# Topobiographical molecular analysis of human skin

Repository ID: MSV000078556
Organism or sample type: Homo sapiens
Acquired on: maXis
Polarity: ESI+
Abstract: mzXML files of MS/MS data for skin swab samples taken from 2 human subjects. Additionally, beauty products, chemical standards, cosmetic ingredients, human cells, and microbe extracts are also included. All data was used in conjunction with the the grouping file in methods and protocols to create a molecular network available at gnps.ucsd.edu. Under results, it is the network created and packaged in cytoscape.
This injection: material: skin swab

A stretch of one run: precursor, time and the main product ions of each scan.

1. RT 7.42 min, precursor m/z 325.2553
(151.1477 57) (157.1257 57) (179.1771 54) (207.1785 60) (226.8731 69) (237.2241 54) (267.2650 91) (277.2106 66)
(283.1475 57) (285.1516 69) (285.2775 51) (286.2807 100) (289.1776 54)

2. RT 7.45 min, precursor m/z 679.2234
(91.0522 3) (104.0664 3) (169.0104 4) (176.0241 3) (249.1723 4) (252.1595 4) (267.1505 4) (295.2657 3)
(335.2721 3) (336.2229 4) (337.1038 57) (338.1050 13) (339.2125 3) (365.1336 100) (366.1366 25) (367.1360 4)
(459.8901 3) (467.3860 4) (663.4562 5) (664.4259 3) (677.4409 4) (677.4983 5)

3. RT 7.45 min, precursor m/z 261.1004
(139.0710 91) (147.1174 96) (179.9976 100) (207.1411 83) (227.1126 83) (253.9021 91)

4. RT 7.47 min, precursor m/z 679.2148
(107.0856 4) (123.0761 4) (137.0937 5) (143.0821 4) (145.1011 5) (227.1275 4) (237.2147 5) (259.0649 5)
(309.2867 6) (337.1026 100) (338.1096 24) (339.1047 5) (351.2611 5) (365.1331 99) (366.1361 37) (367.1404 15)
(412.3351 5) (457.3380 5) (462.7510 4) (488.3327 5) (623.5125 4) (637.4753 5)

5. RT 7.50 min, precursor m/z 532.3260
(133.0860 8) (177.1085 7) (239.1470 7) (261.1217 6) (265.2501 9) (285.2812 12) (309.2779 40) (310.2884 9)
(313.2706 7) (329.2996 6) (435.3668 100) (436.3706 53) (437.3742 17) (452.3940 64) (453.3936 19) (454.3962 7)
(457.3464 7) (511.0098 6) (513.3802 6) (524.8669 8) (530.3120 6) (530.3593 10)

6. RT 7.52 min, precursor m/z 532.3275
(133.0832 7) (138.0918 8) (144.0747 7) (165.0917 6) (165.1300 7) (177.1037 7) (183.2126 6) (265.2470 13)
(309.2763 76) (310.2790 26) (311.2868 7) (435.3656 100) (436.3688 50) (437.3678 8) (452.3912 54) (453.3969 19)
(454.1901 6) (454.4030 8) (486.1602 7) (499.4046 7) (513.3700 7) (530.4326 9)

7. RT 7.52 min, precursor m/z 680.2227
(148.9897 3) (204.1474 4) (207.1410 3) (264.2440 3) (270.2763 3) (337.1018 68) (338.1076 17) (365.1337 100)
(366.1380 23) (367.1387 7) (407.0713 4) (457.3399 10) (637.2921 4) (638.3074 4)

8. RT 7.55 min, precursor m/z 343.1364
(91.0521 6) (97.0967 5) (105.0324 37) (106.0335 6) (107.0382 5) (135.0759 5) (163.0734 100) (164.0778 5)
(165.0789 7) (168.1868 5) (240.1788 6) (253.2463 4) (255.2723 5) (263.2753 7) (277.1739 6) (279.2332 7)
(323.2232 7) (327.2849 4) (335.7562 6) (341.2721 12)

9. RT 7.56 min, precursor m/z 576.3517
(161.1282 9) (162.1013 10) (171.1026 9) (225.1684 11) (261.1104 25) (262.1142 16) (283.1539 9) (309.2779 11)
(313.2694 11) (315.1710 9) (325.2783 10) (337.1017 42) (365.1366 20) (366.1336 11) (375.2591 10) (397.3863 9)
(479.3896 84) (480.3927 21) (481.3873 13) (496.4164 100) (497.4226 32) (501.3721 17)

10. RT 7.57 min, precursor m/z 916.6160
(177.0859 5) (177.1097 5) (237.1228 5) (261.2179 5) (265.1658 5) (309.2754 100) (309.3390 5) (310.2791 31)
(311.2820 7) (321.9250 6) (365.1324 7) (387.1444 5) (433.9388 7) (441.3657 6) (504.3796 5) (523.9578 5)
(603.3118 12) (789.9885 7) (799.4266 5) (899.6281 19) (900.6342 8) (903.6449 6)

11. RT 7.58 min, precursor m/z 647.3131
(121.0596 12) (121.0990 9) (142.9357 17) (149.0585 16) (156.1029 10) (163.0746 10) (193.1555 9) (205.0574 11)
(242.1176 9) (247.0551 12) (251.1280 9) (258.0241 13) (267.1508 11) (311.1284 10) (315.1144 13) (337.1021 100)
(365.1393 24) (384.7307 9) (397.3940 11) (473.3662 10) (527.3824 19) (528.3976 33)

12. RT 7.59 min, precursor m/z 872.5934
(105.0686 6) (107.0846 6) (121.0978 5) (124.1194 5) (133.0837 4) (135.1154 5) (163.1560 4) (169.1603 4)
(177.1707 5) (206.2036 5) (229.0462 5) (239.1262 4) (309.2762 100) (309.3217 4) (310.2808 32) (367.1424 4)
(395.3913 4) (434.0799 4) (533.3656 5) (573.4459 6) (828.5988 4) (855.6038 15)

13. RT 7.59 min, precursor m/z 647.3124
(139.1100 8) (142.9348 23) (149.0544 12) (150.0691 9) (195.0583 21) (239.0838 16) (240.0956 11) (266.1089 10)
(291.1551 8) (309.1212 15) (337.1024 100) (365.1388 14) (469.3478 15) (523.3781 10) (527.3899 29) (528.3923 13)
(529.3986 13) (532.3376 9) (543.3846 10) (567.3829 17) (636.9333 9) (640.9587 9)

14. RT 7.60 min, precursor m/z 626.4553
(119.0490 7) (143.0321 8) (177.1078 10) (188.1322 8) (197.1131 8) (221.2159 8) (223.1867 7) (283.1562 9)
(283.2624 83) (284.2642 35) (307.2586 7) (369.2941 8) (408.2957 7) (450.7900 9) (538.3729 7) (545.4011 100)
(545.4856 7) (546.4033 46) (547.3993 20) (589.3419 9) (609.4501 25) (610.4644 21)

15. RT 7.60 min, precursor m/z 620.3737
(105.0686 8) (127.0805 9) (177.1094 10) (245.0717 9) (272.1984 9) (281.1368 9) (285.2755 11) (411.3586 10)
(425.3700 10) (465.3549 12) (504.2147 8) (523.4155 42) (524.3723 10) (524.4142 9) (525.4290 16) (540.4424 100)
(541.4512 16) (542.4495 13) (545.3956 18) (577.3326 8) (579.0441 9) (617.4277 12)

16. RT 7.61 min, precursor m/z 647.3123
(133.0823 12) (142.9348 10) (188.1295 8) (239.0855 15) (255.1707 8) (265.1013 13) (283.1139 8) (289.2348 8)
(295.6948 8) (309.1188 10) (313.3008 16) (333.7665 8) (337.1038 37) (353.2126 8) (455.3392 8) (527.3896 100)
(528.3978 29) (543.3842 14) (567.4420 17) (643.5237 8) (645.4143 10) (645.4633 16)

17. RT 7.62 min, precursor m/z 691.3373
(142.9372 12) (193.0539 9) (221.0740 12) (228.9770 10) (239.0901 16) (265.1003 12) (290.1925 9) (337.1050 26)
(347.2578 15) (351.2126 10) (365.1452 14) (380.2865 9) (413.2899 10) (571.4170 100) (572.4155 31) (573.4265 9)
(587.4200 10) (589.4236 12) (590.4308 12) (591.4308 10) (687.4896 11) (689.4365 11)

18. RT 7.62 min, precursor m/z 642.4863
(142.9442 21) (147.0426 21) (153.1610 24) (161.1307 22) (177.1098 42) (230.1519 26) (271.2317 22) (300.8211 25)
(313.3126 24) (315.1181 29) (342.2685 22) (357.3384 28) (365.1314 35) (415.2555 48) (441.3410 31) (527.3911 27)
(545.3992 97) (625.4838 100) (626.4960 31) (627.4903 39) (636.9533 34) (637.9523 23)

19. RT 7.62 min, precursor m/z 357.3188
(105.0324 39) (121.1012 17) (123.1173 12) (127.1487 9) (139.1083 7) (149.1304 11) (153.1252 7) (163.0732 100)
(163.1435 7) (167.1411 19) (179.1733 7) (191.1802 15) (195.1735 14) (205.1929 6) (209.1862 7) (223.2044 11)
(237.2169 10) (303.3044 21) (304.2988 7) (321.3124 30) (339.3253 7) (355.2809 7)

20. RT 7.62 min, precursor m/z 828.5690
(109.1030 4) (121.1006 5) (126.1030 5) (133.0892 4) (183.1373 4) (221.1322 6) (231.1422 4) (309.2196 4)
(309.2776 100) (310.2788 27) (311.2825 4) (397.2436 5) (405.2603 4) (455.3563 4) (508.3347 5) (513.3378 5)
(517.3574 5) (531.3289 4) (811.5823 20) (812.5829 8) (825.9633 5) (826.5302 4)

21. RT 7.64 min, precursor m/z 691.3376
(159.1079 13) (195.0601 14) (239.0817 19) (243.1231 12) (266.1022 13) (283.1094 16) (313.2745 12) (379.3110 16)
(421.8358 12) (423.3045 12) (424.8342 12) (571.4158 100) (572.4207 47) (573.4192 14) (587.4126 17) (589.4260 13)
(590.4358 14) (591.4317 35) (611.4729 18) (688.4756 12) (689.4213 21) (689.4630 22)

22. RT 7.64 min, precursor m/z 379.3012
(109.0593 40) (109.0967 44) (121.1055 47) (135.1151 44) (143.0844 39) (151.0928 81) (159.1130 40) (165.1120 39)
(194.1183 40) (203.1770 63) (255.2133 47) (313.2128 40) (321.3101 68) (327.2964 46) (331.2185 67) (337.0958 54)
(337.2315 74) (356.2604 47) (359.1859 42) (361.3088 100) (377.2611 100) (377.3094 49)

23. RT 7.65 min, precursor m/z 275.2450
(96.0884 6) (97.0281 4) (97.0986 4) (103.0759 11) (117.0858 11) (121.0998 4) (131.1056 4) (137.1309 4)
(143.1058 4) (147.0401 4) (167.1424 5) (173.1527 7) (177.1626 4) (187.1695 7) (201.1861 6) (205.1656 4)
(210.0727 4) (237.7906 4) (257.2455 100) (258.2500 11) (259.1750 4) (259.2534 5)

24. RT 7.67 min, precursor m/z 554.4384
(111.1136 5) (129.0968 4) (133.1273 7) (135.1626 3) (173.0663 4) (177.1656 15) (211.1899 5) (221.2074 12)
(265.2565 3) (327.3018 19) (344.4268 6) (366.2571 4) (399.3339 3) (404.9683 4) (405.4927 4) (422.4721 4)
(436.9064 4) (510.1471 3) (537.6077 100) (538.6070 29) (539.6026 8) (552.5134 4)

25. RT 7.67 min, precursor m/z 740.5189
(123.1173 8) (123.1592 9) (175.1864 8) (177.1677 12) (186.0484 7) (265.2498 10) (309.3749 100) (310.3782 30)
(311.3827 16) (365.2532 11) (399.3378 9) (403.4052 15) (487.4111 11) (529.6055 8) (635.5849 8) (679.7106 11)
(723.7495 36) (724.7521 10) (725.7089 14) (725.7495 11) (736.6349 10) (737.6353 8)

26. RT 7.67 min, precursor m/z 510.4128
(133.1255 13) (177.1654 15) (221.2072 7) (239.2227 3) (265.2471 4) (283.2629 28) (285.3294 3) (343.4257 5)
(493.5638 100) (494.5675 28) (495.5686 5)

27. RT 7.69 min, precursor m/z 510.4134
(117.1246 4) (133.1266 21) (177.1667 10) (221.2068 6) (265.2473 4) (283.2642 23) (493.5656 100) (494.5683 28)
(495.5705 8)

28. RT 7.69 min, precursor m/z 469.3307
(133.1245 20) (137.1325 7) (157.1330 22) (159.1585 7) (177.1650 25) (213.1754 11) (229.1519 7) (233.1971 7)
(239.2221 48) (240.2260 34) (249.2952 7) (311.3500 7) (343.3748 7) (375.3755 7) (426.4728 10) (449.5246 100)
(450.4432 9) (450.5280 66) (451.4847 7) (451.5343 14) (452.4839 7) (466.5611 13)

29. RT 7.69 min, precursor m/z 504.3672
(91.0886 6) (119.1193 6) (130.1337 5) (141.1361 5) (161.1793 5) (213.1769 61) (214.1833 9) (225.1839 5)
(229.1760 9) (231.1953 27) (232.2014 9) (256.2533 5) (265.2921 5) (313.3691 41) (314.3777 8) (315.3698 8)
(387.3662 6) (405.4735 5) (467.4745 9) (469.4991 100) (470.5017 24) (486.2574 6)

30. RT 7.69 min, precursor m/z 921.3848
(101.0924 40) (105.0646 80) (177.1453 100) (178.1507 45) (248.0078 35) (300.0212 34) (304.0393 32) (313.3637 39)
(322.0248 47) (377.3161 51) (399.2985 39) (441.3694 35) (455.0755 39) (509.5025 76) (510.5046 38) (545.4060 70)
(599.4623 60) (678.1948 64) (790.2464 45) (917.7554 44) (918.7721 51) (919.7750 33)

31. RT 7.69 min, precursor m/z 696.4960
(121.1391 9) (166.1319 8) (177.1672 10) (194.1855 10) (221.2066 8) (249.1884 9) (280.2831 9) (291.3629 10)
(309.3748 100) (310.3759 23) (317.3929 9) (337.2071 9) (357.2074 8) (378.3543 8) (382.2476 9) (383.4384 9)
(419.3663 9) (452.3951 8) (509.4963 9) (679.7076 26) (680.7064 9) (683.7740 9)

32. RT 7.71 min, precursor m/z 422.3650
(107.0658 7) (123.1136 4) (133.0835 17) (141.1127 4) (151.0931 9) (154.1221 5) (155.1791 5) (171.1299 6)
(177.1104 28) (195.1222 61) (196.1250 6) (211.2380 10) (267.1867 6) (276.2843 4) (299.2868 11) (337.1019 4)
(339.2863 8) (340.2879 9) (375.3412 4) (405.3555 100) (406.3585 40) (407.3618 4)

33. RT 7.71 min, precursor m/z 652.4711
(105.0686 8) (111.0407 5) (111.0826 6) (119.0794 5) (133.0853 9) (139.1428 5) (221.1538 6) (245.1371 5)
(309.2776 46) (310.2787 14) (311.2864 6) (327.2210 5) (337.1035 100) (338.1046 29) (339.1101 15) (365.1387 6)
(477.2935 5) (481.3546 6) (485.3847 6) (635.4038 5) (635.4700 22) (637.4519 9)

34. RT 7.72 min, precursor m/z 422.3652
(133.0838 18) (177.1105 8) (195.1205 40) (211.2391 3) (340.2875 4) (405.3556 100) (406.3576 20) (407.3603 7)

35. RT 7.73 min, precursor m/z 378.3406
(97.0947 4) (107.0711 3) (113.1299 4) (127.1466 4) (133.0842 26) (139.1451 3) (151.0943 100) (152.1001 13)
(209.2207 3) (211.2380 7) (255.2309 3) (255.2701 4) (299.2896 8) (301.2969 3) (302.1499 3) (317.3058 4)
(331.1852 4) (361.3291 74) (362.3303 19) (363.3289 5) (363.3563 5) (366.2514 3)

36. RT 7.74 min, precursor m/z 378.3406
(107.0808 4) (125.1301 7) (133.0839 37) (142.0779 3) (146.9895 3) (151.0947 100) (152.1002 8) (155.1800 5)
(157.0956 5) (179.1042 5) (187.1463 4) (193.1473 3) (211.2434 7) (297.2832 3) (337.1048 4) (337.1696 5)
(339.2887 3) (357.1918 4) (361.3291 62) (362.3324 17) (363.3368 7)

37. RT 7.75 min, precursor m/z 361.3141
(105.0312 37) (106.0342 4) (125.1259 5) (133.0849 9) (149.0261 3) (151.0955 15) (152.0974 3) (155.1777 4)
(163.0739 100) (164.0774 19) (219.1066 3) (222.1660 4) (267.2668 4) (341.3028 10) (357.2357 3)

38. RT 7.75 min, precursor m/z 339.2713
(200.9952 3) (245.2242 3) (305.2127 3) (321.3066 5) (337.1029 100)

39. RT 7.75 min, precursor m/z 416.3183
(97.0606 13) (125.0576 67) (137.1355 8) (139.1459 8) (143.0681 100) (161.0782 9) (171.1133 7) (239.2342 58)
(240.2369 8) (257.2519 11) (317.3018 26) (339.2863 34) (353.3171 8) (381.2988 29) (382.3011 16) (395.3714 8)
(396.4187 12) (398.3379 7) (399.3094 59) (400.3094 11) (401.3215 11) (414.4283 22)

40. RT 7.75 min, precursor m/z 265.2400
(95.0861 12) (99.0781 21) (107.0840 23) (108.0865 13) (109.0983 32) (111.1167 18) (121.0984 16) (123.1150 16)
(125.1537 13) (127.1096 11) (131.0807 12) (136.1211 16) (139.1099 20) (149.1300 29) (163.1481 17) (165.1647 13)
(177.1633 16) (183.1749 11) (191.1752 41) (220.1349 11) (247.2402 100) (248.2439 32)

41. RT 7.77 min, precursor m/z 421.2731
(105.0664 25) (126.0582 26) (129.0720 23) (163.1508 24) (171.1385 100) (172.1208 28) (189.1314 33) (195.1186 38)
(203.1854 26) (211.2413 24) (220.1760 25) (227.1723 27) (250.1678 24) (289.2525 28) (292.2347 24) (339.2814 57)
(357.1932 24) (383.2306 26) (383.3250 49) (401.3410 36) (405.3579 53) (418.2540 42)

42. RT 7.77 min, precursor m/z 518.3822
(101.0968 6) (107.0834 8) (125.0942 8) (172.1104 6) (177.0920 8) (199.0914 6) (227.1258 72) (228.1305 8)
(243.1180 7) (245.1358 83) (246.1389 15) (309.2776 30) (310.2810 11) (313.2724 100) (314.2748 28) (315.2738 8)
(477.3207 6) (481.3529 10) (483.3684 86) (484.3682 26) (485.3740 17) (503.3901 7)

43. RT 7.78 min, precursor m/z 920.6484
(133.0804 100) (177.0895 31) (229.9192 18) (232.9225 19) (247.9335 38) (319.9277 25) (321.9243 45) (349.1360 20)
(359.9432 26) (403.9758 20) (433.9421 19) (483.3754 19) (521.3375 23) (522.3489 22) (523.3579 35) (524.3869 20)
(565.9655 29) (657.9695 20) (677.9716 41) (789.9853 20) (903.6699 37) (904.6689 23)

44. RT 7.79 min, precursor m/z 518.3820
(97.1014 11) (123.1156 11) (125.0950 12) (186.1058 8) (189.1084 7) (208.1032 7) (227.1263 94) (228.1294 11)
(243.1205 30) (244.1302 7) (245.1366 90) (246.1419 15) (286.1420 8) (309.2802 17) (310.2781 8) (313.2707 100)
(314.2727 24) (315.2940 7) (481.3436 13) (482.3490 13) (483.3661 55) (485.3734 7)

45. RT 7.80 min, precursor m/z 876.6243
(133.0847 50) (183.1451 27) (221.1388 52) (227.1256 26) (254.9037 26) (265.1656 41) (312.2163 25) (313.3134 29)
(325.2026 26) (346.1078 27) (392.2778 26) (411.2896 26) (441.2687 28) (523.3614 37) (524.3644 28) (537.3810 44)
(771.5721 29) (859.6262 100) (860.6302 47) (861.6300 37) (862.6398 32) (873.5629 34)

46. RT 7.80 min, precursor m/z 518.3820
(95.0847 5) (117.0680 6) (123.0788 6) (125.0926 5) (177.0897 6) (189.1086 8) (227.1258 71) (228.1279 12)
(229.1363 5) (243.1191 14) (244.1254 5) (245.1372 100) (246.1381 21) (313.2722 88) (314.2761 19) (315.2774 5)
(331.2709 6) (481.3445 13) (482.3590 4) (483.3664 41) (484.3689 20) (516.3805 5)

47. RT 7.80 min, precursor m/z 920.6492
(227.1303 33) (291.9390 33) (296.0638 36) (317.9368 36) (319.9429 51) (329.9958 33) (351.2160 33) (366.1370 36)
(422.0030 43) (452.2808 39) (453.9420 90) (474.9514 35) (521.3378 40) (523.3602 62) (565.9672 36) (655.9854 64)
(677.9733 83) (738.2956 37) (789.9758 100) (903.6554 50) (916.4634 39) (917.5630 49)

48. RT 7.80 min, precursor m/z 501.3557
(97.0988 9) (101.0962 5) (107.0813 5) (123.0782 8) (123.1179 6) (125.0927 11) (151.0717 6) (171.0976 6)
(189.1123 11) (211.1286 8) (227.1250 74) (228.1302 18) (243.1236 6) (245.1366 100) (261.1108 9) (313.2705 64)
(314.2747 24) (468.3644 5) (481.3555 16) (482.3606 7) (483.3658 69) (484.3676 22)

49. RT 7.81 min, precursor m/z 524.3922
(97.0652 15) (103.0506 13) (147.1075 15) (150.1323 14) (166.9796 16) (193.1233 20) (215.1282 12) (277.2134 12)
(283.1000 12) (311.1715 14) (311.2065 16) (312.2058 14) (321.2066 14) (324.7116 15) (325.2743 13) (395.8219 13)
(479.3918 13) (491.3725 14) (507.4130 28) (508.4341 13) (521.3402 100) (522.3427 73)

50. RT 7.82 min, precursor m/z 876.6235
(117.0908 22) (151.0695 21) (185.1121 21) (239.1479 23) (262.0736 20) (277.1311 25) (309.2100 22) (353.2128 24)
(357.3355 35) (397.2399 23) (435.2946 22) (521.3418 30) (522.3531 22) (523.3580 53) (531.3550 23) (537.3194 26)
(575.3332 23) (631.9810 24) (859.6329 100) (860.6381 35) (873.5788 24) (874.5365 28)

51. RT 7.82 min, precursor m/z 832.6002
(133.0828 45) (149.0602 17) (163.0723 17) (189.1290 17) (193.1143 17) (227.1317 28) (229.9227 17) (233.0717 15)
(244.1391 15) (249.1284 18) (251.8629 17) (313.3048 23) (327.2176 15) (335.1047 15) (365.1368 23) (521.3450 100)
(522.3407 24) (523.3552 32) (813.5029 16) (815.6163 84) (816.6169 49) (817.6110 25)

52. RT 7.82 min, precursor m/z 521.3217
(97.0999 10) (109.1001 17) (119.0838 8) (125.0915 8) (126.1008 17) (127.1120 8) (151.0255 9) (171.1001 12)
(189.1618 9) (227.1264 91) (228.1286 28) (229.1366 9) (245.1346 77) (246.1401 21) (255.2312 14) (313.2722 72)
(314.2775 23) (483.3644 100) (484.3711 67) (485.3696 25) (486.3770 13) (487.3888 8)

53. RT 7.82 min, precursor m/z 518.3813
(95.0834 5) (109.1058 5) (125.0943 15) (171.0970 8) (177.0875 6) (227.1257 60) (228.1277 9) (243.1222 16)
(244.1257 4) (245.1370 50) (246.1404 18) (247.1433 6) (313.2719 56) (314.2757 12) (323.1091 4) (378.7993 4)
(481.3486 75) (482.3552 17) (483.3672 100) (484.3719 32) (485.3712 14) (515.3594 4)

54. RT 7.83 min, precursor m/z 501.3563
(107.0822 5) (125.0953 7) (171.1033 8) (209.1174 7) (225.1097 5) (227.1269 65) (228.1288 6) (243.1205 8)
(245.1380 43) (245.2244 4) (246.1392 5) (247.1366 5) (261.1049 9) (265.2512 6) (313.2703 50) (314.2759 12)
(481.3536 18) (482.3522 8) (483.3659 100) (484.3696 38) (485.3710 12) (486.3886 5)

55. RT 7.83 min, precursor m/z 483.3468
(97.1007 15) (125.0939 23) (141.1123 26) (163.1104 13) (171.1019 28) (180.1391 16) (189.1086 47) (227.1252 100)
(239.2353 67) (240.2436 15) (245.1304 14) (271.2056 15) (291.3114 15) (337.1064 15) (400.2133 14) (421.3383 15)
(427.3527 18) (445.3702 25) (463.3912 22) (464.4070 15) (465.3731 21) (481.3497 58)

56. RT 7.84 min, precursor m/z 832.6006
(113.0573 12) (133.0838 33) (173.0038 12) (177.1104 14) (186.1116 12) (215.0557 12) (227.1246 25) (309.1843 14)
(313.2749 11) (313.3080 14) (314.3153 14) (353.2127 14) (357.3402 12) (365.1340 14) (483.3703 13) (495.3480 12)
(521.3464 12) (523.3582 54) (577.3044 11) (815.6065 100) (816.6082 41) (817.6050 16)

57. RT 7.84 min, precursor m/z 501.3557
(95.0855 4) (107.0815 4) (117.0696 4) (125.0948 9) (126.0964 5) (189.1128 6) (227.1262 76) (228.1263 11)
(239.2372 4) (245.1357 46) (246.1394 8) (313.2728 30) (314.2731 3) (405.3539 3) (481.3494 4) (483.3675 100)
(484.3684 38) (485.3739 6) (499.3649 4)

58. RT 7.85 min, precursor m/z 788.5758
(118.0922 10) (133.0862 25) (177.1109 20) (219.1167 11) (221.1332 26) (265.1588 10) (309.1862 19) (309.2834 10)
(310.1880 13) (313.3093 18) (337.1077 14) (353.2128 11) (357.3401 13) (365.1364 27) (381.3063 14) (401.3698 13)
(475.3350 14) (547.3259 18) (683.5392 12) (771.5828 100) (772.5887 50) (773.5864 34)

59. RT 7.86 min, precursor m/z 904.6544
(115.1103 45) (159.1331 46) (173.1504 48) (181.1008 39) (189.1480 41) (229.1244 43) (231.1947 57) (243.0126 43)
(259.0376 43) (281.0934 38) (307.2481 38) (322.2090 39) (465.3163 39) (467.3342 39) (478.3495 45) (479.3262 50)
(495.3763 70) (496.3770 45) (561.3603 45) (586.2859 54) (717.4902 43) (887.6658 100)

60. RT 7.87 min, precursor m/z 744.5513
(97.0998 5) (117.0902 9) (133.0840 37) (134.0856 5) (177.1100 31) (178.1139 6) (221.1352 21) (225.2524 5)
(265.1621 12) (309.1929 7) (313.3078 22) (337.1028 6) (357.3360 15) (358.3411 5) (397.2467 9) (401.3588 5)
(419.3811 5) (485.2983 5) (503.3069 9) (727.5532 100) (728.5565 47) (729.5576 11)

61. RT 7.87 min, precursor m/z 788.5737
(117.0895 26) (133.0849 100) (139.1122 23) (141.0724 30) (163.0746 24) (177.1122 40) (213.1063 25) (291.0463 27)
(313.3071 35) (314.3101 25) (353.2085 24) (357.3401 23) (357.9058 26) (365.1303 32) (425.3210 28) (448.2983 27)
(449.3185 61) (495.3517 26) (496.3566 29) (771.5782 83) (772.5801 72) (785.5501 32)

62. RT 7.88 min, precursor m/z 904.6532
(98.0609 24) (159.0778 25) (173.1486 54) (193.1002 25) (208.1149 34) (230.2481 27) (231.1952 76) (246.1527 26)
(251.1625 24) (280.1940 26) (290.2279 24) (360.1699 41) (365.1313 37) (432.3126 24) (449.3239 40) (495.3659 100)
(497.3612 36) (656.5017 24) (714.5157 27) (887.6536 29) (888.6548 59) (902.5244 24)

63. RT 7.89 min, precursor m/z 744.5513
(115.1114 9) (127.1454 12) (133.0842 41) (177.1128 30) (186.1249 6) (221.1358 20) (265.1640 16) (269.2810 7)
(309.1895 14) (313.3066 23) (337.0992 16) (357.3323 16) (358.3361 7) (365.1300 11) (397.2370 9) (503.3028 8)
(505.3045 7) (595.4641 7) (683.5287 9) (727.5553 100) (728.5591 61) (729.5557 8)
